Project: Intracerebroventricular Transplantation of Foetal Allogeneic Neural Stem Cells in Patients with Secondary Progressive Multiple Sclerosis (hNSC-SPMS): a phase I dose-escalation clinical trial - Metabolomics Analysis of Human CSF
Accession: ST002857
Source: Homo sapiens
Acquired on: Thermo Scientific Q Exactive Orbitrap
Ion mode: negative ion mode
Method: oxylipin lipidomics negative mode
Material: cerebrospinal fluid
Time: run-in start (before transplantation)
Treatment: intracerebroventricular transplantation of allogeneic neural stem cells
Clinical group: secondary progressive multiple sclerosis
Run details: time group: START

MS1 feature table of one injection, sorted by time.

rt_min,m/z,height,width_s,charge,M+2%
4.32,239.4449,2.3e4,5,-,-
4.32,283.2282,2.1e4,18,-,-
4.33,295.2282,2.0e4,12,-,-
4.33,238.6725,1.9e4,7,-,-
4.33,300.0256,2.1e5,7,-,-
4.33,301.0233,1.5e5,7,-,-
4.33,312.4994,9.8e4,2,-,-
4.33,415.3179,8.0e4,2,1,-
4.33,627.1647,7.9e4,1,1,-
4.33,313.6549,7.1e4,3,1,-
4.33,425.0537,6.3e4,5,1,44
4.33,381.0541,5.6e4,2,1,-
4.33,525.0413,2.7e4,3,-,-
4.33,519.1028,2.7e4,1,-,-
4.33,292.9952,2.6e4,4,-,-
4.33,472.3395,2.4e4,2,-,-
4.33,558.0175,2.2e4,4,-,-
4.33,416.0019,2.2e4,3,-,-
4.33,302.0228,2.1e4,5,-,-
4.33,479.1084,2.0e4,1,-,-
4.34,317.0715,1.5e5,2,-,-
4.34,269.0341,6.8e4,2,-,-
4.34,242.0378,5.6e4,6,-,-
4.34,243.0356,4.3e4,7,-,-
4.34,403.1105,4.0e4,2,-,-
4.34,415.0039,2.6e4,2,-,-
4.34,363.0770,2.5e4,2,-,-
4.34,413.0032,2.3e4,2,-,-
4.34,353.0492,2.3e4,1,-,-
4.34,315.1963,1.9e4,2,-,-
4.35,463.0594,9.9e4,2,1,21
4.35,459.0071,4.4e4,3,-,-
4.35,437.0246,3.2e4,2,-,-
4.35,428.3013,2.7e4,3,-,-
4.35,527.0752,2.1e4,2,-,-
4.35,517.0462,5.4e4,3,1,45
4.35,318.9804,2.7e4,2,-,-
4.35,456.3447,2.3e4,3,-,-
4.36,409.2728,1.1e5,2,1,33
4.37,521.0826,1.4e5,3,1,27
4.37,585.0992,5.6e4,3,-,-
4.37,575.0702,4.6e4,2,1,45
4.37,785.5067,2.2e4,2,-,-
4.37,587.0971,2.0e4,2,-,-
4.37,407.2570,1.3e5,2,1,25
4.37,367.0140,2.0e4,3,-,-
4.39,224.0314,1.9e5,10,-,-
4.39,133.9843,1.7e5,1,-,-
4.39,436.0819,4.6e4,2,-,-
4.39,632.0359,1.3e5,3,1,32
4.39,136.9720,1.2e5,2,-,-
4.39,233.0280,1.1e5,3,-,-
4.39,301.0055,8.3e4,3,-,-
4.39,164.4239,8.2e4,2,-,-
4.39,165.6589,6.6e4,2,-,-
4.39,151.9873,6.0e4,3,-,-
4.39,455.0722,5.8e4,4,-,-
4.39,487.0215,5.7e4,4,-,-
4.40,193.0352,1.3e5,2,-,-
4.40,152.9671,1.2e5,2,-,-
4.40,240.0637,1.2e5,3,-,-
4.40,179.0191,1.1e5,2,-,-
4.40,132.9755,1.0e5,1,-,-
4.40,166.7748,1.0e5,3,-,-
4.40,213.0426,8.2e4,2,-,-
4.40,233.0156,5.6e4,4,-,-
4.40,358.9933,5.3e4,3,-,-
4.40,360.9735,4.0e4,4,-,-
4.40,137.0263,2.7e5,2,-,-
4.40,153.0020,2.1e5,3,-,-
4.40,357.0140,1.6e5,7,-,-
4.40,477.1291,9.7e4,4,-,-
4.40,213.0250,8.4e4,2,-,-
4.40,145.0494,6.3e4,3,-,-
4.40,195.0145,5.6e4,3,-,-
4.41,165.8155,1.3e5,3,-,-
4.41,166.2624,1.3e5,4,-,-
4.41,168.0189,1.2e5,3,-,-
4.41,132.9763,8.2e4,1,-,-
4.41,136.0467,6.3e4,3,-,-
4.42,427.0680,1.5e5,3,-,-
4.42,212.0452,6.5e4,3,-,-
4.42,465.1117,4.7e4,3,-,-
4.42,532.0196,4.5e4,5,-,-
4.42,221.1543,2.8e5,2,-,-
4.42,432.0325,1.2e5,2,-,-
4.42,658.1582,5.0e4,5,-,-
4.42,153.1023,3.9e4,3,-,-
4.42,316.9477,3.8e4,2,-,-
4.42,131.0337,2.7e4,2,-,-
4.43,311.2593,5.0e4,2,-,-
4.43,499.0902,4.9e4,2,-,-
4.43,155.0816,4.0e4,3,-,-
4.43,451.0227,3.1e4,2,-,-
4.43,250.1448,1.5e5,2,-,-
4.43,582.1413,7.8e4,24,-,-
4.43,349.2361,7.2e4,2,-,-
4.43,226.0242,4.5e4,2,-,-
4.43,411.0190,2.9e4,2,-,-
4.43,112.0390,2.3e4,2,-,-
4.44,358.0140,4.8e4,5,-,-
4.44,441.0329,4.5e4,1,-,-
4.44,242.9433,3.9e4,1,-,-
4.44,173.1172,3.7e4,2,-,-
4.44,138.0549,3.7e4,4,-,-
4.44,156.8939,3.3e4,2,-,-
4.44,192.9282,2.8e4,2,-,-
4.44,181.0973,2.7e4,1,-,-
4.44,299.2593,2.3e4,2,-,-
4.44,313.2382,2.3e4,2,-,-
4.44,377.2730,2.5e5,34,1,-
4.44,635.0374,1.0e5,2,1,54
4.44,143.0452,4.4e4,3,-,-
4.44,160.8918,4.3e4,23,-,-
4.44,524.0615,3.9e4,1,-,-
4.44,409.2725,3.9e4,1,-,-
4.44,116.9196,2.8e4,3,-,-
4.44,512.2370,2.7e4,2,-,-
4.44,124.0391,2.3e4,1,-,-
4.45,645.0661,1.8e5,3,1,45
4.45,271.2280,7.4e4,3,-,-
4.45,493.0705,2.9e4,2,-,-
4.46,583.4330,1.2e5,3,1,-
4.46,477.0929,1.9e5,3,-,-
4.46,507.1390,1.2e5,3,-,-
4.46,488.1080,1.0e5,3,-,-
4.46,489.1096,5.4e4,2,-,-
4.46,667.0477,4.9e4,3,-,-
4.46,146.9820,4.9e4,23,-,-
4.47,388.2841,2.4e5,2,1,-
4.47,453.0369,2.0e5,2,-,-
4.47,452.0723,1.9e5,3,1,32
4.47,346.0310,1.7e5,2,-,-
4.47,274.9716,1.5e5,2,-,-
4.47,103.0386,1.3e5,3,-,-
4.47,305.9638,1.3e5,2,-,-
4.47,527.0196,1.2e5,2,-,-
4.47,306.9614,9.9e4,2,-,-
4.47,491.0901,9.5e4,2,-,-
4.47,483.0594,9.2e4,3,1,38
4.47,473.0294,7.3e4,3,-,-
4.47,154.0863,6.6e4,23,-,-
4.47,244.9973,6.6e4,2,-,-
4.47,718.1063,6.5e4,2,-,-
4.47,467.0545,6.4e4,3,-,-
4.47,348.0102,5.7e4,1,-,-
4.47,282.9812,5.4e4,1,-,-
4.47,505.1250,5.2e4,3,-,-
4.47,209.9751,5.0e4,2,-,-
4.47,481.0869,4.8e4,2,-,-
4.47,642.1083,4.4e4,2,-,-
4.47,405.0885,4.3e4,2,-,-
4.47,655.0683,4.1e4,2,-,-
4.47,519.1406,3.5e4,3,-,-
4.47,243.1599,3.2e4,6,-,-
4.48,491.0008,2.6e5,3,-,-
4.48,279.1637,2.4e5,3,1,-
4.48,208.9752,2.3e5,2,-,-
4.48,701.2529,2.2e5,3,1,32
4.48,347.0116,2.2e5,2,-,-
4.48,503.0692,2.1e5,3,1,-
4.48,350.9707,2.0e5,2,-,-
4.48,465.0923,1.7e5,3,1,-
4.48,539.0940,1.6e5,2,1,-
4.48,301.0055,1.6e5,3,-,-
4.48,761.1505,1.5e5,2,1,57
4.48,491.9983,1.5e5,3,-,-
4.48,689.1112,1.4e5,2,1,49
4.48,492.9977,1.3e5,3,1,-
4.48,487.0539,1.2e5,2,-,-
4.48,434.1447,1.1e5,3,-,-
4.48,417.0708,1.1e5,3,-,-
4.48,347.0282,1.0e5,3,-,-
4.48,363.0424,1.0e5,3,-,-
4.48,240.0638,8.9e4,4,-,-
4.48,717.1049,8.7e4,2,-,-
4.48,501.0514,8.2e4,4,-,-
4.48,525.0381,8.1e4,3,-,-
4.48,287.0445,7.0e4,3,-,-
4.48,493.0866,6.4e4,2,-,-
4.48,491.1075,5.7e4,3,-,-
4.48,615.3543,5.4e4,2,-,-
4.48,302.0229,5.0e4,2,-,-
4.48,503.0492,4.6e4,4,-,-
4.48,535.1348,4.5e4,5,-,-
4.48,102.7794,3.9e4,2,-,-
4.48,157.0496,3.9e4,5,-,-
4.48,434.0107,3.2e4,2,-,-
4.48,161.0445,2.7e4,2,-,-
4.48,436.0281,2.2e5,1,-,-
4.48,434.1307,1.9e5,2,-,-
4.48,226.9864,1.7e5,2,-,-
4.48,457.0512,1.3e5,3,1,-
4.48,465.0554,1.3e5,2,-,-
4.48,469.0437,1.0e5,2,-,-
4.48,433.0131,1.0e5,3,-,-
4.48,525.0527,1.0e5,3,-,-
4.48,448.0637,9.6e4,5,-,-
4.48,389.2815,9.4e4,3,-,-
4.48,634.0152,9.2e4,2,-,-
4.48,390.2646,7.7e4,2,-,-
4.48,478.0909,6.8e4,3,-,-
4.48,128.9583,6.7e4,2,-,-
4.48,369.1270,6.6e4,4,-,-
4.48,257.1759,6.6e4,3,-,-
4.48,508.1403,6.2e4,2,-,-
4.48,266.9619,6.2e4,2,-,-
4.48,302.9852,6.2e4,2,-,-
4.48,443.0124,6.1e4,3,-,-
4.48,534.9659,5.7e4,2,-,-
4.48,431.1239,5.6e4,5,-,-
4.48,530.0044,5.0e4,3,-,-
4.48,489.0014,3.9e4,3,-,-
4.48,199.0969,2.7e4,4,-,-
4.49,379.1560,2.2e5,8,1,-
4.49,180.9723,1.2e5,4,-,-
4.49,102.9554,7.7e4,3,-,-
4.49,164.8208,7.6e4,3,-,-
4.49,569.0671,6.1e4,2,-,-
4.49,432.0335,4.0e4,2,-,-
4.49,223.3755,3.7e4,3,-,-
4.49,160.9727,3.3e4,2,-,-
4.49,104.9525,2.7e4,3,-,-
4.49,185.0423,2.7e4,3,-,-
4.50,523.0617,1.3e5,3,1,-
4.50,409.2727,7.4e4,2,-,-
4.50,451.0229,6.6e4,2,1,-
4.51,313.2385,5.0e4,4,-,-
4.51,729.4802,4.3e4,2,1,-
4.51,416.3375,3.3e4,2,-,-
4.51,227.1650,3.3e4,19,-,-
4.51,127.0367,2.5e4,19,-,-
4.51,433.0303,2.4e4,3,-,-
4.51,411.2693,2.4e4,1,-,-
4.51,215.1285,2.3e4,13,-,-
4.51,613.3379,2.3e4,1,-,-
4.51,360.9733,2.0e4,7,-,-
4.51,221.1543,1.9e4,4,-,-
4.51,447.0643,2.2e5,5,-,-
4.51,397.2263,1.3e5,3,1,-
4.51,409.0219,8.8e4,3,1,51
4.51,493.0705,4.3e4,4,-,-
4.51,182.0815,2.8e4,18,-,-
4.51,136.0505,1.9e4,18,-,-
4.52,421.2269,1.1e5,2,1,-
4.52,441.2524,7.3e4,3,-,-
4.52,485.2788,4.8e4,3,-,-
4.52,463.0779,3.7e4,6,-,-
4.52,423.0451,3.6e4,2,-,-
4.52,372.0660,3.3e4,14,-,-
4.52,313.0432,2.8e4,7,-,-
4.52,146.9224,2.7e4,18,-,-
4.52,183.0111,2.0e4,7,-,-
4.53,414.3225,5.4e4,2,-,-
4.53,185.1176,4.8e4,23,-,-
4.54,345.1321,5.0e4,3,-,-
4.54,303.9889,3.2e4,19,-,-
4.54,327.0942,2.6e4,2,-,-
4.55,341.2698,5.1e4,3,-,-
4.56,159.8929,3.9e4,19,-,-
4.56,525.0410,3.2e4,2,-,-
4.56,148.0506,2.4e4,18,-,-
4.56,789.4231,2.4e4,3,-,-
4.56,385.2600,2.1e4,3,-,-
4.56,283.2282,1.9e4,13,-,-
4.56,485.0201,2.4e4,3,-,-
4.57,405.0350,2.6e4,4,-,-
4.57,134.0348,2.2e4,19,-,-
4.57,242.9433,2.1e4,18,-,-
4.58,407.2571,1.7e5,2,1,28
4.58,215.0093,2.8e4,19,-,-
4.58,373.1633,2.1e4,5,-,-
4.58,165.0657,1.9e4,15,-,-
4.58,173.0298,1.9e4,18,-,-
4.58,297.2436,1.2e5,13,1,-
4.58,409.2728,1.1e5,2,1,33
4.58,523.0621,4.9e4,4,-,-
4.59,164.9265,2.2e4,19,-,-
4.60,305.1760,2.1e5,8,1,-
4.60,125.0708,2.9e4,19,-,-
4.60,337.1847,2.3e4,12,-,-
4.60,163.0867,2.1e4,18,-,-
4.61,503.2864,3.6e4,2,-,-
4.61,307.0474,3.3e4,6,-,-
4.61,295.2281,3.2e4,4,-,-
4.61,249.9781,2.7e4,19,-,-
4.61,233.0281,2.5e4,4,-,-
4.61,291.0162,2.2e4,4,-,-
4.62,315.0581,2.7e5,3,-,-
4.62,300.0437,8.3e4,3,-,-
4.62,316.0571,5.0e4,3,-,-
4.62,425.0713,4.6e4,4,-,-
4.62,317.0544,4.2e4,3,-,-
4.62,301.0405,3.4e4,2,-,-
4.62,588.3312,3.3e4,2,-,-
4.62,407.1454,2.7e4,2,-,-
4.62,424.0746,2.5e4,3,-,-
4.62,270.2156,2.5e4,7,-,-
4.62,199.1698,2.4e4,4,-,-
4.62,297.5813,2.2e4,2,-,-
4.62,365.0347,2.2e4,2,-,-
4.63,243.1965,8.9e4,3,1,-
4.63,222.6790,2.3e4,9,-,-
4.63,512.2370,2.3e4,18,-,-
4.63,134.8935,2.0e4,18,-,-
4.63,224.0320,7.9e4,8,-,-
4.63,433.0120,5.5e4,6,1,29
4.63,479.0176,4.4e4,2,-,-
4.63,127.0389,2.1e4,18,-,-
4.63,159.0085,2.1e4,4,-,-
4.64,645.0661,2.1e5,2,1,39
4.64,418.9585,1.1e5,2,1,23
4.64,689.0928,6.1e4,2,1,49
4.64,713.0533,3.3e4,2,1,-
4.64,683.0929,3.3e4,2,-,-
4.64,223.3754,3.3e4,6,-,-
4.64,581.0497,2.8e4,3,1,-
4.64,662.0562,2.6e4,2,1,-
4.64,105.0445,2.3e4,19,-,-
4.64,564.3577,2.2e4,3,-,-
4.65,667.0483,1.3e5,2,1,34
4.65,205.1593,7.2e4,2,-,-
4.65,759.0435,5.7e4,2,1,63
4.65,576.9975,4.8e4,2,1,36
4.65,289.9370,2.9e4,19,-,-
4.65,571.1117,2.3e4,18,-,-
4.65,124.0392,2.2e4,19,-,-
4.65,153.1023,2.6e4,19,-,-
4.66,323.1901,7.0e4,3,-,-
4.66,213.1491,5.4e4,23,-,-
4.67,335.1901,9.2e4,2,-,-
4.67,403.0923,4.5e4,2,-,-
4.67,156.8939,4.2e4,19,-,-
4.67,564.3311,3.9e4,3,-,-
4.67,411.1579,3.3e4,19,-,-
4.67,499.0721,3.3e4,4,1,56
4.67,162.0188,2.7e4,19,-,-
4.67,204.9399,2.4e4,18,-,-
4.67,449.0980,2.3e4,2,-,-
4.67,241.0389,2.3e5,2,-,-
4.67,573.0909,1.4e5,2,1,69
4.67,282.9951,1.3e5,5,-,-
4.67,537.1143,5.6e4,2,1,-
4.67,283.2644,5.4e4,23,-,-
4.67,379.1892,4.7e4,2,-,-
4.67,627.1464,3.7e4,2,-,-
4.67,164.0821,3.2e4,20,-,-
4.67,242.0378,2.6e4,3,-,-
4.67,283.9942,2.2e4,6,-,-
4.67,149.0958,2.0e4,2,-,-
4.68,399.2753,4.0e4,3,-,-
4.69,505.0518,7.0e4,7,1,-
4.69,527.0208,4.6e4,2,1,-
4.70,495.0492,2.5e5,2,1,24
4.70,299.2593,1.5e5,5,1,-
4.70,449.0436,6.7e4,3,1,28
4.70,485.0201,4.1e4,2,1,52
4.70,367.2452,2.3e4,15,-,-
4.70,560.3807,1.9e4,2,-,-
4.71,393.1720,1.6e5,11,-,-
4.71,259.1190,3.4e4,2,-,-
4.71,383.1430,3.4e4,8,-,-
4.71,461.1587,3.0e4,3,-,-
4.72,493.0698,1.2e5,3,1,25
4.72,483.0410,2.3e4,2,-,-
4.73,361.1668,4.0e4,4,-,-
4.73,394.1752,3.5e4,8,-,-
4.73,398.3277,2.9e4,4,-,-
4.73,327.2542,2.7e4,3,-,-
4.73,367.2163,2.8e4,3,-,-
4.73,653.3021,2.8e4,3,1,-
4.74,509.1004,3.2e4,3,-,-
4.75,499.0722,3.6e4,3,-,-
4.76,389.0413,2.9e4,9,-,-
4.76,451.0228,2.5e4,2,-,-
4.76,559.0388,2.3e4,2,-,-
4.76,158.8922,2.3e4,19,-,-
4.77,271.2281,1.5e5,3,1,-
4.77,116.9196,3.2e4,18,-,-
4.77,331.2127,2.4e4,2,-,-
4.78,659.1181,9.1e4,3,1,38
4.78,525.0411,7.1e4,2,1,26
4.78,649.0890,3.8e4,2,1,66
4.78,434.9914,2.4e4,3,-,-
4.78,571.0467,2.2e4,2,-,-
4.78,153.0660,2.0e4,19,-,-
4.78,635.4257,4.8e4,3,1,-
4.78,627.4956,2.4e4,3,-,-
4.79,585.4488,2.4e4,3,-,-
4.79,583.0292,1.9e4,3,-,-
4.79,331.0527,2.7e5,2,1,15
4.79,407.0862,1.6e5,2,-,-
4.79,493.1240,1.5e5,2,1,18
4.79,339.2904,8.4e4,2,-,-
4.79,387.0608,7.0e4,2,-,-
4.79,671.4172,6.3e4,2,-,-
4.79,443.0627,5.9e4,1,-,-
4.79,300.0436,3.8e4,2,-,-
4.79,379.2686,3.0e4,19,-,-
4.80,313.0424,2.2e5,2,-,-
